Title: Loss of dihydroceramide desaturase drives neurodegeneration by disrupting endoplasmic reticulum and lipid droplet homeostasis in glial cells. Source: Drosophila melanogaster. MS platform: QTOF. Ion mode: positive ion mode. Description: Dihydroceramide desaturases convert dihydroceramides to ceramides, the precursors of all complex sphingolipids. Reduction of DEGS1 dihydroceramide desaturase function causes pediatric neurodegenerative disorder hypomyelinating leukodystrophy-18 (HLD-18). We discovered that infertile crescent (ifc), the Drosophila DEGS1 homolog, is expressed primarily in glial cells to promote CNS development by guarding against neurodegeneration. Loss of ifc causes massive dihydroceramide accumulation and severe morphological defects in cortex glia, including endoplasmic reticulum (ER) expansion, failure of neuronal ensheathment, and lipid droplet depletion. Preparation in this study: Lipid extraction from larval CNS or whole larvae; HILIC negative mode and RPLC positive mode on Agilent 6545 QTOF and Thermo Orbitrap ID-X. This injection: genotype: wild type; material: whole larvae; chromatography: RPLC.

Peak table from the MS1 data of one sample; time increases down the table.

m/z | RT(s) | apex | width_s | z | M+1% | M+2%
729.465 | 982 | 2.2e3 | 8 | 1 | 47 | -
1496.065 | 982 | 7.1e3 | 7 | 1 | 105 | 53
880.591 | 982 | 4.7e3 | 7 | 1 | 52 | -
703.537 | 982 | 2.3e3 | 6 | - | - | -
864.563 | 982 | 2.1e3 | 5 | - | - | -
1496.565 | 982 | 2.1e3 | 5 | 1 | 78 | -
1478.046 | 983 | 3.0e3 | 5 | 1 | 87 | 50
1151.314 | 983 | 1.8e3 | 7 | 2 | 136 | -
889.664 | 983 | 2.2e3 | 7 | - | - | -
1530.141 | 983 | 2.1e3 | 6 | 1 | 99 | 68
1544.604 | 983 | 1.8e3 | 7 | - | - | -
1162.809 | 983 | 1.5e3 | 8 | - | - | -
863.564 | 984 | 4.3e3 | 6 | - | - | -
1532.607 | 984 | 2.0e3 | 5 | 2 | 121 | -
568.457 | 984 | 8.7e3 | 7 | 1 | 40 | -
795.576 | 984 | 7.2e3 | 6 | - | - | -
864.554 | 984 | 2.1e3 | 4 | - | - | -
1572.153 | 984 | 1.9e3 | 5 | - | - | -
1573.124 | 984 | 1.4e3 | 5 | - | - | -
749.533 | 985 | 5.0e3 | 6 | 1 | 44 | -
913.686 | 985 | 4.1e3 | 7 | - | - | -
1543.603 | 985 | 3.2e3 | 5 | - | - | -
1187.361 | 985 | 1.6e3 | 5 | 2 | 104 | -
1579.144 | 985 | 2.2e3 | 4 | 2 | 165 | -
832.507 | 985 | 2.1e3 | 8 | - | - | -
1545.128 | 985 | 1.5e3 | 7 | - | - | -
796.078 | 986 | 6.3e3 | 6 | 2 | 75 | -
1198.356 | 986 | 5.5e3 | 5 | 2 | 121 | -
1590.143 | 986 | 3.4e3 | 6 | 1 | 130 | 55
771.515 | 986 | 4.0e3 | 7 | 1 | 48 | -
914.689 | 986 | 2.3e3 | 8 | - | - | -
534.486 | 986 | 1.7e3 | 2 | - | - | -
1590.644 | 986 | 1.6e3 | 3 | 2 | 283 | -
826.499 | 986 | 1.5e3 | 7 | - | - | -
828.621 | 986 | 1.4e3 | 9 | - | - | -
874.554 | 987 | 9.8e3 | 6 | 1 | 53 | 15
864.527 | 987 | 3.4e3 | 4 | 1 | 58 | 45
982.529 | 987 | 2.1e3 | 7 | 1 | 55 | -
833.510 | 987 | 1.4e3 | 4 | - | - | -
891.543 | 987 | 4.6e3 | 5 | 1 | 57 | -
942.541 | 987 | 3.6e3 | 4 | 1 | 55 | 23
994.556 | 987 | 1.6e3 | 4 | 1 | 72 | -
1522.079 | 988 | 3.2e3 | 4 | 1 | 102 | 51
1544.069 | 988 | 1.4e3 | 2 | - | - | -
611.608 | 989 | 3.9e3 | 5 | 1 | 39 | -
548.445 | 989 | 3.0e3 | 4 | - | - | -
597.592 | 989 | 2.7e3 | 4 | 1 | 40 | -
802.555 | 989 | 2.5e3 | 10 | - | - | -
1406.020 | 989 | 1.8e3 | 6 | 1 | 88 | 45
1500.097 | 989 | 5.5e3 | 4 | 1 | 91 | 43
790.611 | 989 | 1.5e3 | 11 | - | - | -
568.541 | 989 | 1.4e3 | 4 | - | - | -
1042.898 | 990 | 2.5e3 | 5 | - | - | -
280.263 | 990 | 1.9e3 | 26 | - | - | -
541.538 | 990 | 1.5e3 | 21 | - | - | -
481.425 | 990 | 1.5e3 | 8 | - | - | -
521.419 | 991 | 3.4e3 | 8 | - | - | -
744.555 | 991 | 2.9e3 | 12 | - | - | -
520.441 | 991 | 2.5e3 | 10 | - | - | -
800.475 | 991 | 1.4e3 | 14 | - | - | -
803.627 | 991 | 9.2e3 | 12 | 1 | 55 | -
677.583 | 991 | 7.7e3 | 11 | 1 | 50 | 13
516.461 | 991 | 3.1e3 | 7 | - | - | -
1454.520 | 991 | 2.5e3 | 5 | 1 | 62 | -
783.569 | 991 | 1.9e3 | 22 | - | - | -
668.619 | 992 | 4.7e3 | 10 | 1 | 44 | 18
311.258 | 992 | 4.2e3 | 6 | 1 | 35 | -
516.427 | 992 | 3.4e3 | 12 | 1 | 43 | -
703.538 | 992 | 2.2e3 | 8 | - | - | -
537.450 | 992 | 1.8e3 | 6 | 1 | 41 | -
337.274 | 992 | 1.7e3 | 3 | - | - | -
682.564 | 992 | 1.6e3 | 6 | 1 | 47 | -
1465.010 | 992 | 1.6e3 | 6 | 2 | 124 | -
504.478 | 992 | 1.5e3 | 7 | - | - | -
229.216 | 992 | 1.4e3 | 6 | - | - | -
425.363 | 992 | 1.4e3 | 27 | - | - | -
519.441 | 992 | 5.7e3 | 7 | - | - | -
419.316 | 992 | 5.2e3 | 24 | - | - | -
209.190 | 992 | 2.0e3 | 6 | - | - | -
211.205 | 992 | 1.6e3 | 6 | - | - | -
488.394 | 992 | 1.6e3 | 11 | - | - | -
613.559 | 993 | 4.5e3 | 8 | - | - | -
572.472 | 993 | 2.8e3 | 7 | 1 | 33 | -
403.233 | 993 | 2.4e3 | 25 | - | - | -
792.574 | 993 | 7.0e3 | 6 | 1 | 49 | -
391.285 | 993 | 1.9e3 | 27 | - | - | -
303.253 | 993 | 1.6e3 | 5 | - | - | -
599.543 | 993 | 1.4e3 | 8 | - | - | -
810.600 | 994 | 6.4e3 | 7 | 1 | 49 | 19
805.631 | 994 | 1.6e3 | 14 | - | - | -
540.535 | 994 | 3.9e3 | 24 | - | - | -
601.405 | 994 | 3.5e3 | 7 | 1 | 49 | -
801.549 | 994 | 3.3e3 | 11 | - | - | -
577.424 | 994 | 3.1e3 | 8 | - | - | -
552.396 | 994 | 1.9e3 | 9 | - | - | -
420.323 | 994 | 1.5e3 | 26 | - | - | -
97.064 | 994 | 1.4e3 | 7 | - | - | -
228.196 | 994 | 1.4e3 | 26 | - | - | -
584.524 | 995 | 2.7e3 | 9 | 1 | 41 | -
1046.855 | 995 | 2.6e3 | 7 | - | - | -
